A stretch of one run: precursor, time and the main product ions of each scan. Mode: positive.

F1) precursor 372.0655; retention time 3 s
91.0578 ... 100
286.0096 ... 59
73.0474 ... 41
98.9846 ... 40
174.9921 ... 30
285.0095 ... 25
356.0710 ... 17
92.0611 ... 15
92.0575 ... 14
303.0203 ... 6
74.0468 ... 5
149.9558 ... 4
353.2219 ... 4
102.9546 ... 4
311.2692 ... 4
340.0372 ... 4
251.0000 ... 4
291.2390 ... 4

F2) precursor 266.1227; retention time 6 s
241.0912 ... 100
199.0444 ... 81
156.9975 ... 46
197.0286 ... 24
243.1072 ... 23
185.0292 ... 17
142.9820 ... 11
201.0605 ... 5
159.0130 ... 4
226.8781 ... 4

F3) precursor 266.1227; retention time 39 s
241.0911 ... 100
199.0442 ... 99
156.9975 ... 52
197.0287 ... 30
243.1068 ... 23
185.0288 ... 20
142.9819 ... 15
159.0133 ... 11
67.8807 ... 6
116.9666 ... 4
227.0760 ... 3
201.0601 ... 3

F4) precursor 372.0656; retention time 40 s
91.0578 ... 100
98.9845 ... 63
286.0092 ... 60
66.9629 ... 54
73.0474 ... 49
174.9922 ... 31
285.0100 ... 30
356.0703 ... 10
92.0610 ... 9
92.0575 ... 9
252.7283 ... 5
269.9771 ... 5
256.0531 ... 5
96.8901 ... 5
81.9366 ... 5
151.9514 ... 4
335.8444 ... 4
127.0272 ... 4
320.1300 ... 4
155.1149 ... 4
89.0419 ... 4
114.8794 ... 4

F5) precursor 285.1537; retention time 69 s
116.9664 ... 100
159.0130 ... 78
241.0909 ... 53
199.0443 ... 32
243.1068 ... 24
201.0599 ... 18
156.9973 ... 13
63.0002 ... 9
268.9782 ... 8
98.9845 ... 4
89.0600 ... 4

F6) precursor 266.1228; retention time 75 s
241.0911 ... 100
199.0444 ... 82
156.9975 ... 40
243.1071 ... 28
197.0287 ... 28
185.0287 ... 15
142.9819 ... 12
59.0498 ... 11
159.0131 ... 8
201.0600 ... 4
96.8938 ... 4
187.0443 ... 3
115.0756 ... 3

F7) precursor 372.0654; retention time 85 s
91.0578 ... 100
286.0092 ... 68
73.0475 ... 41
66.9621 ... 34
285.0093 ... 29
356.0699 ... 22
98.9845 ... 20
92.0573 ... 17
174.9922 ... 14
300.0618 ... 5
92.0610 ... 5
98.9815 ... 4
74.0470 ... 4
167.0555 ... 3
304.0204 ... 3
304.0895 ... 3

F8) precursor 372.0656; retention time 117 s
91.0578 ... 100
286.0095 ... 62
73.0473 ... 43
66.9628 ... 36
285.0088 ... 27
98.9846 ... 27
356.0695 ... 18
92.0574 ... 16
174.9922 ... 14
92.0612 ... 14
304.0202 ... 5
300.0621 ... 4
118.9199 ... 3
103.0631 ... 3
84.0783 ... 3

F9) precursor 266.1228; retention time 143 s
241.0911 ... 100
199.0443 ... 71
156.9973 ... 49
243.1065 ... 23
185.0288 ... 20
197.0286 ... 15
142.9816 ... 7
116.9662 ... 5
159.0132 ... 5
96.8932 ... 4
57.0442 ... 4
142.0180 ... 3

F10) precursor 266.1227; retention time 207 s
241.0911 ... 100
199.0442 ... 90
156.9975 ... 53
197.0286 ... 25
243.1070 ... 19
185.0288 ... 10
142.9818 ... 7
159.0134 ... 6
218.8893 ... 5
219.7939 ... 5
146.9323 ... 5
200.8297 ... 5
232.8638 ... 4

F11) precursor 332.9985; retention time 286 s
98.9845 ... 100
176.9892 ... 14
100.9888 ... 10

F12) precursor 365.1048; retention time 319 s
365.1053 ... 100
66.9967 ... 26
66.9986 ... 12
329.1430 ... 4
286.9637 ... 4
227.1926 ... 4
302.0300 ... 4
193.8748 ... 4
219.9427 ... 3
233.1557 ... 3
50.9678 ... 3
229.8430 ... 3
224.8506 ... 3
58.9444 ... 3

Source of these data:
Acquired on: Q Exactive
Run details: run type: blank
Data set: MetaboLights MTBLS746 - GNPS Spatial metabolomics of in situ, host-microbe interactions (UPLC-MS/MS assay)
